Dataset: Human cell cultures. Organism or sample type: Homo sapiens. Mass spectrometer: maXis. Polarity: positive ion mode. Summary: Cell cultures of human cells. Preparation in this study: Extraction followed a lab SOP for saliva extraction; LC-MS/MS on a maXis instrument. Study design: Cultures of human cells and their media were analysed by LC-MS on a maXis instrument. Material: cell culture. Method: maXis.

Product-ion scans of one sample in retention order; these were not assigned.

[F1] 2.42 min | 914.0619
>50%: 293.0129. 20-50%: 522.8818	560.1227	644.0040	710.4848. 5-20%: 294.0182	295.0223	328.9859	364.0032	510.0253	581.0106	606.9981	607.0324	658.9736	690.9088	708.0712	794.9094	879.0414.

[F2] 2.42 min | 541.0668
>50%: 271.0319. 20-50%: 156.0134. 5-20%: 272.0358	273.0294.

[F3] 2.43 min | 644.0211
>50%: 644.0156. 20-50%: 310.9747	411.0263	447.9928. 5-20%: 213.0351	263.8290	289.9992	308.9750	344.9964	373.2321	574.0086	618.9892	622.0185. <5%: 271.0264.

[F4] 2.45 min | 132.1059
>50%: 132.1022. 20-50%: 86.0988. 5-20%: 85.9984	113.9643.

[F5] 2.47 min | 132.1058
>50%: 86.0986	132.1046. 5-20%: 87.1021	114.9667.

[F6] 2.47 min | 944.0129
>50%: 317.1795	340.9011	362.9456	455.9969	461.9308	559.0745	659.9680	726.7608	740.9434	781.7449	893.0303. 20-50%: 517.8444	561.7946	762.0512	936.5609	941.8965.

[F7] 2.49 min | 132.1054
>50%: 132.1028. 20-50%: 86.0985. 5-20%: 86.0753. <5%: 122.1404.

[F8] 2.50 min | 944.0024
>50%: 943.9905. 5-20%: 562.9443	622.0403	626.1204	630.9120	632.6365	632.8667	644.0152	669.9684	741.8253	798.8748	838.8019	886.3287	894.6616	917.8572. <5%: 440.8261	518.7432	567.1630.

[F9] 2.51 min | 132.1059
>50%: 86.0955	132.1029. 5-20%: 109.5201	111.5243.

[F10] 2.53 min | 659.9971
>50%: 302.0032	325.9673	465.0018	529.1356	547.6938	585.9107	621.8477	643.1812. 20-50%: 234.0894	299.9641	403.9643	470.9119	544.9576. 5-20%: 302.9619	556.7698.

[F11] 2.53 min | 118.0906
>50%: 118.0895. 5-20%: 118.0478	118.0643.

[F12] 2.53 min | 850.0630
>50%: 807.9973. 20-50%: 675.9743	850.0558. 5-20%: 181.0152	194.9848	233.0978	236.9626	248.9099	294.9280	358.9457	391.9394	440.0129	509.0740	643.9949	718.1295	809.0029	809.9775	811.0337.

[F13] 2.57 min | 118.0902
>50%: 118.0889. <5%: 110.0184.

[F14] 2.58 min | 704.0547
>50%: 644.0106. 5-20%: 84.0819	84.9137	177.8880	213.0977	235.1207	326.9836	333.8160	346.8806	369.9481	428.2169	455.9949	555.1349	555.9782	562.0101	622.0329	641.5297	645.0141.

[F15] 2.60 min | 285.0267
>50%: 156.0123. 5-20%: 92.0514	107.0884	108.0455	157.0125	267.0261	267.1697	268.2738. <5%: 225.2619	229.1034	231.2200	237.9898	248.2457.

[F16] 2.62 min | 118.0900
>50%: 118.0885. 20-50%: 118.1271.

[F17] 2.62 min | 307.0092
>50%: 200.0271	261.1123	305.2492. 20-50%: 219.8049	219.9770. 5-20%: 273.1428.

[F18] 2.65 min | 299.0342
>50%: 184.0072. 20-50%: 99.0502	116.0307	120.0464	148.0490	177.0883	185.0108	257.2565	265.2636. 5-20%: 250.9800	257.0402.

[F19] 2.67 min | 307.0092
>50%: 189.1347	193.0695	218.9441	261.0258	261.1019	291.1643. 20-50%: 305.2496.

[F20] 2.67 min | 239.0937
>50%: 239.0901. 5-20%: 95.0889	107.0609	151.0682	197.1264	211.1394.

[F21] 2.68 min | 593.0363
>50%: 307.0017. 20-50%: 308.9991. 5-20%: 277.1483	308.0020	310.9920	326.0135	341.0437	453.0651	479.8461. <5%: 306.9442	340.9689	363.9935	396.8955	453.9450	465.9484	577.0901.

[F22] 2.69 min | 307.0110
>50%: 281.9987. 20-50%: 288.0827.

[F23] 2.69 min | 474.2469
>50%: 198.8485	216.1202	240.9427	260.1146. 20-50%: 272.1497	301.0027	304.0002	313.2166	377.0395	413.2552	415.2461	459.2930. 5-20%: 123.1125	389.0302	407.1257.

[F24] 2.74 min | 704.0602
>50%: 644.0054. 20-50%: 175.0266	264.0345	348.9646	371.8593	461.9033	494.0814	497.9908	548.2546	644.2738	645.0284. 5-20%: 314.9626	363.9526	370.7424	507.7114	530.9340	591.0670	644.9668.

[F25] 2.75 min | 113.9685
>50%: 81.0126.

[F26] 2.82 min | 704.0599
>50%: 644.0120. 20-50%: 84.0820	644.9998. 5-20%: 285.9617	293.0710	351.1375	359.1494	406.7627	407.1659	436.9330	452.3083	471.0191	559.9283	601.1245	602.0415	616.9108	622.0006	622.0341.

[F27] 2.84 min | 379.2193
>50%: 203.1048	217.0489	239.1320	260.1123	285.1567	295.0592	333.2065. 20-50%: 135.9267	157.0607	261.1325	273.1577	325.1536	341.0767. 5-20%: 240.2008.

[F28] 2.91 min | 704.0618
>50%: 84.0842	644.0164. 20-50%: 87.1070	175.0308	209.0752	279.1680	361.3289	487.0667	579.9747	602.0161	685.9678. 5-20%: 261.0710	264.7628	371.0975	373.1166	598.8422	645.0063	646.0119.

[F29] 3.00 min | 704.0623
>50%: 644.0101. 20-50%: 153.0493	200.9326	322.1904	341.2414	478.9442	498.8789	544.1149	701.2659. 5-20%: 247.9452	478.9799	484.1399	569.9417	600.0369	602.0059	604.9030	640.7325	645.0199.

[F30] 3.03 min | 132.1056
>50%: 132.1035. 20-50%: 86.1064. 5-20%: 113.9622.

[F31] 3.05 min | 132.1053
>50%: 86.0984	132.1046. 5-20%: 109.0269	113.9658	114.0492.

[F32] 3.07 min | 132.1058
>50%: 132.1035. 20-50%: 86.0988	113.9665.

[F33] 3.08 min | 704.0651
>50%: 643.9958. 20-50%: 86.0985	206.9878	247.0112	342.9251	344.9658	376.1638	395.0149	474.8522	504.8684	645.0200	693.3026. 5-20%: 282.0474	420.8071	528.9361	581.9642	587.9244	655.5131.

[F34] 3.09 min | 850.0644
>50%: 807.9980. 20-50%: 644.0180	675.9852	808.9816	850.0546. 5-20%: 228.1111	243.9732	244.9206	280.9679	308.9610	357.9642	403.9576	449.9546	452.9907	552.0109	612.1721	677.9501	807.9332.

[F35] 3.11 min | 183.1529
>50%: 141.9598	156.1445. 20-50%: 123.0784	125.0449	159.9687	183.1493. 5-20%: 155.9688	161.9691.

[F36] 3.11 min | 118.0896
>50%: 118.0861. 20-50%: 93.2500.

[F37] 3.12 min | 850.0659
>50%: 808.0070. 20-50%: 850.0747. 5-20%: 215.9356	224.9836	237.9484	241.9671	303.9075	359.9453	452.9445	481.9980	484.8421	563.9711	655.9758	675.9702	720.3677	744.4367	809.0023	817.9076.

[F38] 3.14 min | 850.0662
>50%: 808.0038	850.0556. 5-20%: 230.1358	234.9623	237.9793	319.9539	320.9132	347.9845	359.9398	411.9421	472.9236	563.9783	583.5764	655.9918	664.0073	675.9875	695.9832	808.9954.

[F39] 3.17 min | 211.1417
>50%: 192.9715	211.1445. 20-50%: 194.1084.

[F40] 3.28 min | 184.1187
>50%: 141.9591	159.9727	161.0988. 20-50%: 99.0939	127.0977	156.1340	180.1160. 5-20%: 107.0889	113.9605	180.0179.

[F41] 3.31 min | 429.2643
>50%: 429.2625. 20-50%: 123.1137	202.1019	228.0193	245.0732	271.1677	361.1479	427.2169. 5-20%: 140.0687	140.1440	209.0768	231.9801	274.0771	285.9524	287.1421	374.1949	382.2653	409.2680.

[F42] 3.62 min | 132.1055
>50%: 132.1044. 20-50%: 86.0984. 5-20%: 75.0301.

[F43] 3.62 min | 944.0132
>50%: 202.1596	204.0926	225.1479	303.1179	307.0850	323.1511	517.0567	574.7431	591.0600	635.0448	639.2143	693.9513	894.0637	941.0072. 20-50%: 221.0674	255.0408	384.1862	752.7430.

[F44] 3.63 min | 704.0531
>50%: 644.0106. 5-20%: 84.0811	203.0359	502.9430	564.3235	582.0032	605.2294	644.0920	671.4996	680.8790. <5%: 621.7448	642.1641.

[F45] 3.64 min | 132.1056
>50%: 132.1038. 5-20%: 86.0973	111.0400	113.9652.

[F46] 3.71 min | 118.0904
>50%: 118.0889. 5-20%: 118.0325	118.0665.

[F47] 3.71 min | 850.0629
>50%: 807.9930. 20-50%: 675.9818	808.9988	850.0541. 5-20%: 201.0702	217.0731	247.8943	280.8897	323.0986	390.0117	443.0622	522.8035	583.9677	590.9017	676.9915	695.9521	745.3057	848.3705.

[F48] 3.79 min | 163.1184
>50%: 163.1188. 20-50%: 105.0376	117.0713	145.1017	146.1017. 5-20%: 125.9893	144.0016. <5%: 145.9123.

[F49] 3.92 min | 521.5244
>50%: 498.5015. 20-50%: 97.9960	175.1209	202.0617	241.8414	308.1682	321.2372	342.9218	384.9266	437.2799	461.0128	508.0197. 5-20%: 388.9013	421.1650	442.4833	459.1927. <5%: 443.0941.

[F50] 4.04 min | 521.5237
>50%: 498.4902. 20-50%: 229.0878	360.0103	400.0023	432.9515	484.0336	499.0007	508.0340. 5-20%: 155.1292	384.9090	396.7051	467.9404	485.0374	507.4403	508.3844	519.0085	519.2769.

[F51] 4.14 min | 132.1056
>50%: 132.1027. 20-50%: 87.0970. 5-20%: 86.0965	113.9634.

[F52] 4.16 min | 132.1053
>50%: 86.0962	132.1036. 5-20%: 87.1044	113.9652.

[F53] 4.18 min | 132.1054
>50%: 132.1033. 20-50%: 86.1017	91.5088. 5-20%: 113.9640. <5%: 81.4463.

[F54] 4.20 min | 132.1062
>50%: 86.0974. 20-50%: 87.1033.

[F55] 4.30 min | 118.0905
>50%: 118.0866. 20-50%: 107.5195	110.5375.

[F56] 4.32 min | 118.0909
>50%: 118.0886. 5-20%: 118.0599. <5%: 118.1726.

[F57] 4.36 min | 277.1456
>50%: 277.1428. 5-20%: 157.1217	217.0782	275.2480.

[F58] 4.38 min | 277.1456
>50%: 95.0535	147.1100	171.1181	186.9871	193.0841	219.0546	261.1597.

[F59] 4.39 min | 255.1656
>50%: 195.1360. 20-50%: 137.1007	186.9953	192.1812	203.0994	231.9471	244.0178. 5-20%: 163.1514	191.1395	196.2103	201.0089.

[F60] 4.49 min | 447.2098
>50%: 133.0603. 20-50%: 279.1123	297.1238. 5-20%: 134.0311	279.0635	280.1254	293.1755	297.0832	298.1193	298.1567	299.9676	331.2269	340.1233	355.0034	429.0005	429.1256	429.1857	431.1946.
